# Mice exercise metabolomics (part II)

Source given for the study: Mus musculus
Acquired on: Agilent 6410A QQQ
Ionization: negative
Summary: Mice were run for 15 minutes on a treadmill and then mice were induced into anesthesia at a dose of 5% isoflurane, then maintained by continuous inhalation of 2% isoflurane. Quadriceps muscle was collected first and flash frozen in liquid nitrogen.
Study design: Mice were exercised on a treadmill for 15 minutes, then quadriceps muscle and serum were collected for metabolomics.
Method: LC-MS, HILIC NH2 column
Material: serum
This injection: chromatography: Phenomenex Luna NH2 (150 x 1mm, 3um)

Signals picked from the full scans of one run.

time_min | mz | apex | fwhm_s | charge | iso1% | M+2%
29.46 | 247.049 | 7.5e3 | 13 | - | - | -
29.48 | 247.046 | 7.8e3 | 17 | - | - | -
29.48 | 210.939 | 5.4e3 | 14 | - | - | -
29.48 | 248.979 | 5.1e3 | 11 | - | - | -
29.50 | 258.928 | 3.6e3 | 14 | - | - | -
29.55 | 175.046 | 1.8e4 | 74 | - | - | -
29.56 | 232.928 | 1.3e4 | 65 | - | - | -
29.61 | 172.961 | 7.9e3 | 112 | - | - | -
29.78 | 312.911 | 3.1e3 | 74 | - | - | -
29.88 | 288.912 | 4.0e3 | 100 | - | - | -
29.95 | 208.938 | 1.2e4 | 72 | - | - | -
29.95 | 258.924 | 3.8e3 | 129 | - | - | -
29.98 | 255.236 | 5.4e3 | 90 | - | - | -
30.10 | 207.072 | 1.2e4 | 114 | - | - | -
30.36 | 210.935 | 5.5e3 | 163 | - | - | -
30.73 | 154.950 | 3.2e3 | 44 | - | - | -
30.78 | 208.937 | 1.2e4 | 42 | - | - | -
30.86 | 248.976 | 6.5e3 | 88 | - | - | -
30.88 | 232.931 | 1.1e4 | 8 | - | - | -
30.88 | 207.075 | 1.1e4 | 8 | - | - | -
30.93 | 208.940 | 1.1e4 | 8 | - | - | -
30.93 | 288.915 | 3.3e3 | 8 | - | - | -
30.94 | 247.045 | 8.6e3 | 77 | - | - | -
30.96 | 232.927 | 1.1e4 | 37 | - | - | -
30.99 | 255.236 | 5.0e3 | 27 | - | - | -
31.03 | 248.974 | 6.7e3 | 23 | - | - | -
31.24 | 247.043 | 8.7e3 | 37 | - | - | -
31.36 | 248.978 | 6.2e3 | 9 | - | - | -
31.44 | 247.047 | 8.9e3 | 9 | - | - | -
31.48 | 232.928 | 1.1e4 | 54 | - | - | -
31.53 | 208.937 | 1.1e4 | 48 | - | - | -
31.53 | 247.043 | 9.4e3 | 16 | - | - | -
31.53 | 288.912 | 3.3e3 | 54 | - | - | -
31.53 | 154.949 | 2.9e3 | 16 | - | - | -
31.54 | 255.238 | 5.4e3 | 22 | - | - | -
31.63 | 232.926 | 1.0e4 | 16 | - | - | -
31.78 | 172.960 | 6.1e3 | 46 | - | - | -
31.81 | 175.045 | 1.7e4 | 54 | - | - | -
31.81 | 248.975 | 6.5e3 | 46 | - | - | -
31.83 | 154.951 | 3.0e3 | 28 | - | - | -
31.89 | 249.036 | 3.8e3 | 13 | - | - | -
32.06 | 154.949 | 3.1e3 | 12 | - | - | -
32.09 | 255.235 | 5.8e3 | 46 | - | - | -
32.11 | 258.923 | 3.3e3 | 32 | - | - | -
32.11 | 283.267 | 2.9e3 | 54 | - | - | -
32.13 | 249.037 | 3.8e3 | 9 | - | - | -
32.26 | 175.049 | 1.7e4 | 5 | - | - | -
32.26 | 248.978 | 6.9e3 | 6 | - | - | -
32.28 | 207.075 | 1.1e4 | 5 | - | - | -
32.31 | 232.929 | 1.0e4 | 7 | - | - | -
32.31 | 172.964 | 5.8e3 | 5 | - | - | -
32.38 | 255.234 | 5.7e3 | 37 | - | - | -
32.44 | 175.044 | 1.6e4 | 37 | 1 | 15 | 6
32.46 | 232.925 | 1.0e4 | 35 | - | - | -
32.54 | 208.936 | 1.1e4 | 37 | - | - | -
32.61 | 283.267 | 3.0e3 | 23 | - | - | -
32.61 | 154.949 | 2.9e3 | 43 | - | - | -
32.64 | 283.265 | 2.9e3 | 20 | - | - | -
32.76 | 210.933 | 5.3e3 | 37 | - | - | -
32.78 | 207.071 | 1.1e4 | 37 | - | - | -
32.81 | 172.959 | 5.7e3 | 37 | - | - | -
32.84 | 258.923 | 3.1e3 | 37 | 1 | 24 | 18
32.86 | 288.912 | 3.1e3 | 11 | - | - | -
32.88 | 286.914 | 6.6e3 | 43 | - | - | -
32.91 | 248.973 | 7.1e3 | 36 | - | - | -
32.91 | 288.910 | 3.4e3 | 35 | - | - | -
32.93 | 261.059 | 3.2e3 | 136 | - | - | -
32.94 | 980.016 | 5.5e4 | 94 | 1 | 22 | 6
32.94 | 955.972 | 4.0e4 | 93 | - | - | -
32.94 | 805.987 | 6.0e3 | 93 | - | - | -
32.94 | 119.036 | 4.3e3 | 86 | - | - | -
33.04 | 247.051 | 1.0e4 | 11 | - | - | -
33.06 | 210.941 | 4.7e3 | 11 | - | - | -
33.08 | 249.045 | 4.4e3 | 6 | - | - | -
33.09 | 207.079 | 1.1e4 | 11 | - | - | -
33.09 | 172.968 | 5.3e3 | 11 | - | - | -
33.09 | 258.931 | 3.1e3 | 11 | - | - | -
33.11 | 248.981 | 6.6e3 | 6 | - | - | -
33.24 | 255.236 | 6.1e3 | 32 | - | - | -
33.26 | 258.925 | 3.3e3 | 31 | - | - | -
33.28 | 208.938 | 1.1e4 | 64 | - | - | -
33.29 | 210.935 | 4.9e3 | 36 | - | - | -
33.34 | 249.039 | 4.5e3 | 16 | - | - | -
33.36 | 261.060 | 3.2e3 | 16 | - | - | -
33.39 | 248.976 | 6.8e3 | 38 | - | - | -
33.43 | 258.922 | 2.9e3 | 11 | - | - | -
33.49 | 172.961 | 5.6e3 | 31 | - | - | -
33.53 | 288.912 | 2.9e3 | 107 | - | - | -
33.66 | 286.914 | 6.2e3 | 103 | - | - | -
33.69 | 249.041 | 4.9e3 | 15 | - | - | -
33.73 | 248.974 | 6.5e3 | 17 | - | - | -
33.94 | 285.104 | 3.1e3 | 81 | - | - | -
33.96 | 172.960 | 6.1e3 | 51 | - | - | -
34.13 | 207.072 | 1.2e4 | 64 | - | - | -
34.13 | 248.973 | 6.7e3 | 7 | - | - | -
34.44 | 247.046 | 1.0e4 | 10 | - | - | -
34.44 | 248.977 | 6.7e3 | 10 | - | - | -
34.44 | 283.270 | 2.9e3 | 10 | 1 | 32 | -
34.53 | 258.926 | 3.1e3 | 13 | - | - | -
34.71 | 258.923 | 3.1e3 | 73 | - | - | -
